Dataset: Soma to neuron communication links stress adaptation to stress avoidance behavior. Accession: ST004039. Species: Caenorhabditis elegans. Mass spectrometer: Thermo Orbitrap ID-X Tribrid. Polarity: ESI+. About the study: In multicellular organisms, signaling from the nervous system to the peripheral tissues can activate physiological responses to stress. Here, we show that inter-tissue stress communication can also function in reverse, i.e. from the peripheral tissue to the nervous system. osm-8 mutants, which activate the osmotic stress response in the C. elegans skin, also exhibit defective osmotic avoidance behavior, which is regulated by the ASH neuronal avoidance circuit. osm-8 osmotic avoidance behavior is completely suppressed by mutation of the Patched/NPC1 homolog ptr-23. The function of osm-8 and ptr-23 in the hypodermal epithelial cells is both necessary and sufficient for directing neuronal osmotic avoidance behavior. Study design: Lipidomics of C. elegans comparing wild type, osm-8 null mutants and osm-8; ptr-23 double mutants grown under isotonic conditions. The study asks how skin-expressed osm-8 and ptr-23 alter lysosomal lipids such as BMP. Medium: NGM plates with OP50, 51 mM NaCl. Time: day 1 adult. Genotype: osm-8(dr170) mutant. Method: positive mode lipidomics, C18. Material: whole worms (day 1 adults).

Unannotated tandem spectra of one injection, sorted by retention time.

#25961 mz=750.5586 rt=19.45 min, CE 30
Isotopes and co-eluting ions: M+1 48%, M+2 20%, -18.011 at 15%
ProductMz     abundance (%)
83.0861       3
88.1120       100
95.0854       2
135.1173      3
166.8911      3
360.7524      3
506.4291      7
507.4389      3
666.7584      3
703.6969      3

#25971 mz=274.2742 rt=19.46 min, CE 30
ProductMz     abundance (%)
59.1206       14
79.6995       14
84.4927       12
114.3356      12
274.2737      100

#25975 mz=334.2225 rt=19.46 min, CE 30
ProductMz     abundance (%)
67.2645       43
83.3274       53
93.2890       46
97.0644       71
113.0597      100
228.2962      49
274.2251      51

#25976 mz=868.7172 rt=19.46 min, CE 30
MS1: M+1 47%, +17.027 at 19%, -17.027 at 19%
ProductMz     abundance (%)
106.1173      93
135.0580      100
174.8892      86
386.2563      98

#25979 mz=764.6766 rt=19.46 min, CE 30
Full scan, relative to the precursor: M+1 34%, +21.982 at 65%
ProductMz     abundance (%)
100.1029      4
102.1275      100
217.7807      4
236.8750      4
541.3790      5

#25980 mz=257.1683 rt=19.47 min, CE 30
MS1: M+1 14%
ProductMz     abundance (%)
108.0006      15
167.1560      13
175.0889      22
257.1680      100

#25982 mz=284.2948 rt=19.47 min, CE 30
ProductMz     abundance (%)
51.0028       19
52.9656       17
68.0852       19
74.8971       18
151.0581      18
284.2955      100

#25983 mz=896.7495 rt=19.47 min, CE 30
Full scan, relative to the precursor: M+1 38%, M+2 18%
ProductMz     abundance (%)
102.1276      100
159.2098      34
184.0738      33

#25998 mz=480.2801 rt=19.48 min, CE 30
ProductMz     abundance (%)
65.0929       11
67.9575       11
88.1119       100
89.1154       20

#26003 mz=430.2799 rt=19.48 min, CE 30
ProductMz     abundance (%)
61.9580       27
88.1120       100
102.1278      76
127.1455      32
147.0878      28
155.9658      30

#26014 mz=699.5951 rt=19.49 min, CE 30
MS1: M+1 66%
ProductMz     abundance (%)
85.1011       35
105.0002      100
180.0198      24
197.0807      28
548.1675      23

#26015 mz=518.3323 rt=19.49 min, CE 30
ProductMz     abundance (%)
88.1121       100
102.1278      28
187.9459      19
410.8845      20
